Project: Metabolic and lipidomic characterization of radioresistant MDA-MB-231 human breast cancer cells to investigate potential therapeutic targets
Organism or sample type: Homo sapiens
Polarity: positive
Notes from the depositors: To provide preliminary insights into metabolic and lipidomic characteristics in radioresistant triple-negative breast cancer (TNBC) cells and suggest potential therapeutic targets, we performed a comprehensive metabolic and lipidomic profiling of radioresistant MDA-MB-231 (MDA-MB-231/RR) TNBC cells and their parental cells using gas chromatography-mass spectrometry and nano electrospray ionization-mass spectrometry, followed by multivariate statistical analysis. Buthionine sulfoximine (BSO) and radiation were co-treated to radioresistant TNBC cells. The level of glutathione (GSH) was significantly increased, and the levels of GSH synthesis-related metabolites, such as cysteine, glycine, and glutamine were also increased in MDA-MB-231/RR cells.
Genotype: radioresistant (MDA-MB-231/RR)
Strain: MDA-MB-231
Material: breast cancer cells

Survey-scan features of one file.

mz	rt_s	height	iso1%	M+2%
775.1	11	2.6e4	-	-
798.5	11	2.0e4	-	-
624.0	11	2.0e4	-	-
1040.1	11	1.9e4	-	-
1015.2	11	1.8e4	-	-
693.5	11	1.7e4	-	-
686.1	11	1.6e4	-	-
683.9	12	2.5e4	-	-
595.2	12	2.5e4	-	-
814.0	12	2.1e4	-	-
707.6	12	2.1e4	-	-
806.5	12	1.9e4	-	-
614.9	12	1.8e4	-	-
848.6	12	1.6e4	-	-
833.0	12	2.3e4	-	-
608.2	12	2.2e4	-	-
752.4	12	2.1e4	-	-
831.6	12	2.0e4	-	-
685.8	12	2.0e4	-	-
792.3	12	2.0e4	-	-
720.0	12	1.9e4	-	-
796.5	12	1.8e4	-	-
577.1	12	1.7e4	-	-
1037.0	12	2.4e4	70	-
766.4	12	2.4e4	-	-
627.0	12	2.3e4	-	-
748.5	12	2.1e4	-	-
585.3	12	1.9e4	-	-
750.3	12	1.9e4	-	-
1015.4	12	1.8e4	-	-
623.0	12	1.7e4	-	-
623.5	12	1.6e4	-	-
782.6	12	2.6e4	65	-
821.0	12	2.4e4	-	-
706.5	12	2.1e4	-	-
776.4	12	2.1e4	-	-
827.1	12	2.0e4	70	-
895.8	12	2.0e4	-	-
624.5	12	1.8e4	-	-
777.4	12	1.8e4	-	-
826.4	12	1.7e4	-	-
769.3	12	1.7e4	-	-
1072.0	12	1.6e4	-	-
508.6	12	2.6e4	-	-
1054.4	12	1.9e4	-	-
825.2	12	1.9e4	-	-
775.8	12	1.8e4	-	-
622.5	12	1.6e4	-	-
820.4	12	2.7e4	78	-
611.9	12	2.2e4	-	-
1035.6	12	2.0e4	-	-
817.6	12	2.0e4	-	-
775.5	12	2.0e4	-	-
1168.1	12	1.8e4	-	-
735.5	12	1.8e4	-	-
772.4	12	1.7e4	-	-
733.6	12	3.2e4	-	-
578.8	12	2.8e4	-	-
1008.9	12	2.6e4	-	-
794.4	12	1.9e4	-	-
623.1	12	1.8e4	-	-
904.6	12	1.7e4	68	-
778.1	12	1.7e4	-	-
832.4	12	2.3e4	-	-
704.5	12	2.1e4	71	-
831.9	12	2.1e4	-	-
565.0	12	1.9e4	-	-
744.4	12	1.8e4	-	-
575.3	12	1.8e4	-	-
734.5	13	3.0e4	39	-
811.7	13	2.5e4	-	-
576.1	13	2.0e4	-	-
1042.0	13	1.8e4	-	-
590.5	13	1.7e4	-	-
758.2	13	2.8e4	-	-
746.6	13	2.8e4	-	-
792.5	13	2.6e4	51	-
895.2	13	2.6e4	-	-
783.6	13	2.4e4	-	-
1034.5	13	2.3e4	-	-
1057.3	13	1.9e4	-	-
687.0	13	1.9e4	-	-
987.0	13	1.7e4	-	-
1007.3	13	1.7e4	-	-
577.4	13	1.9e4	-	-
986.2	13	1.7e4	-	-
784.9	13	3.0e4	-	-
611.0	13	3.0e4	-	-
768.5	13	2.9e4	-	-
612.1	13	2.7e4	-	-
815.0	13	2.7e4	83	-
796.6	13	2.2e4	-	-
772.8	13	1.8e4	-	-
676.5	13	1.8e4	-	-
614.1	13	1.8e4	-	-
592.0	13	1.7e4	-	-
1064.6	13	1.7e4	-	-
824.2	13	1.6e4	-	-
1008.9	13	3.2e4	-	-
782.4	13	2.8e4	-	-
810.6	13	2.7e4	-	-
1036.6	13	2.4e4	-	-
580.4	13	2.2e4	-	-
747.5	13	2.0e4	-	-
826.1	13	1.9e4	-	-
822.5	13	1.9e4	-	-
780.5	13	1.8e4	-	-
1043.2	13	1.8e4	-	-
626.7	13	1.8e4	-	-
843.5	13	1.7e4	-	-
585.2	13	2.4e4	-	-
835.1	13	2.0e4	-	-
504.6	13	2.0e4	-	-
577.3	13	1.9e4	-	-
598.7	13	1.8e4	-	-
533.1	13	1.7e4	-	-
702.3	13	1.6e4	-	-
922.8	13	1.6e4	65	-
615.1	13	2.5e4	-	-
790.3	13	2.4e4	66	-
800.0	13	2.2e4	-	-
1042.6	13	1.7e4	-	-
764.4	13	2.0e4	-	-
1033.5	13	1.8e4	-	-
744.4	14	1.8e4	-	-
784.1	14	1.7e4	-	-
805.0	14	2.5e4	-	-
1014.4	14	2.4e4	-	-
895.4	14	2.3e4	-	-
768.7	14	2.0e4	-	-
686.2	14	1.9e4	-	-
564.6	14	1.8e4	-	-
608.6	14	2.8e4	-	-
706.6	14	2.2e4	59	-
613.0	14	1.9e4	-	-
895.8	14	2.3e4	-	-
822.9	14	2.2e4	-	-
833.6	14	1.9e4	-	-
986.5	14	1.8e4	-	-
894.8	14	1.7e4	-	-
1037.4	14	2.1e4	-	-
563.2	14	3.0e4	-	-
578.5	14	2.8e4	-	-
896.5	14	2.7e4	42	-
721.5	14	2.6e4	-	-
703.5	14	2.4e4	-	-
1041.8	14	2.0e4	-	-
811.2	14	2.0e4	-	-
1014.5	14	1.9e4	65	-
684.1	14	1.9e4	-	-
625.8	14	1.8e4	-	-
813.5	14	1.8e4	-	-
532.1	14	3.1e4	-	-
733.9	14	2.0e4	-	-
814.4	14	1.8e4	-	-
809.2	14	1.8e4	-	-
1026.3	14	1.7e4	77	-
1032.8	14	1.7e4	-	-
826.0	14	1.7e4	-	-
613.4	14	1.7e4	-	-
778.3	14	1.6e4	-	-
798.9	14	2.3e4	-	-
1040.6	14	1.8e4	-	-
508.6	15	2.2e4	49	-
1038.7	15	2.0e4	-	-
703.8	15	1.9e4	-	-
703.2	15	1.9e4	-	-
640.7	15	1.8e4	-	-
795.4	15	1.7e4	-	-
594.5	15	2.9e4	-	-
576.7	15	2.4e4	-	-
823.9	15	2.1e4	-	-
607.4	15	2.0e4	-	-
562.7	15	1.8e4	-	-
896.1	15	2.5e4	67	-
577.8	15	2.1e4	-	-
576.3	15	1.9e4	-	-
821.3	15	1.9e4	-	-
1034.1	15	1.8e4	-	-
782.6	15	2.8e4	77	-
768.2	15	2.7e4	-	-
627.1	15	1.9e4	-	-
522.4	15	1.9e4	-	-
1040.4	15	1.7e4	-	-
1037.1	15	1.6e4	-	-
615.7	15	1.6e4	-	-
704.5	15	2.2e4	-	-
815.3	15	2.7e4	-	-
733.7	15	2.3e4	-	-
773.0	15	2.0e4	-	-
817.2	15	2.6e4	-	-
1036.3	15	2.4e4	-	-
832.8	15	2.4e4	-	-
627.0	15	2.0e4	-	-
808.4	15	2.0e4	-	-
824.6	15	1.9e4	-	-
676.2	15	1.9e4	-	-
777.3	15	1.9e4	-	-
579.4	15	1.9e4	48	-
685.2	15	1.8e4	-	-
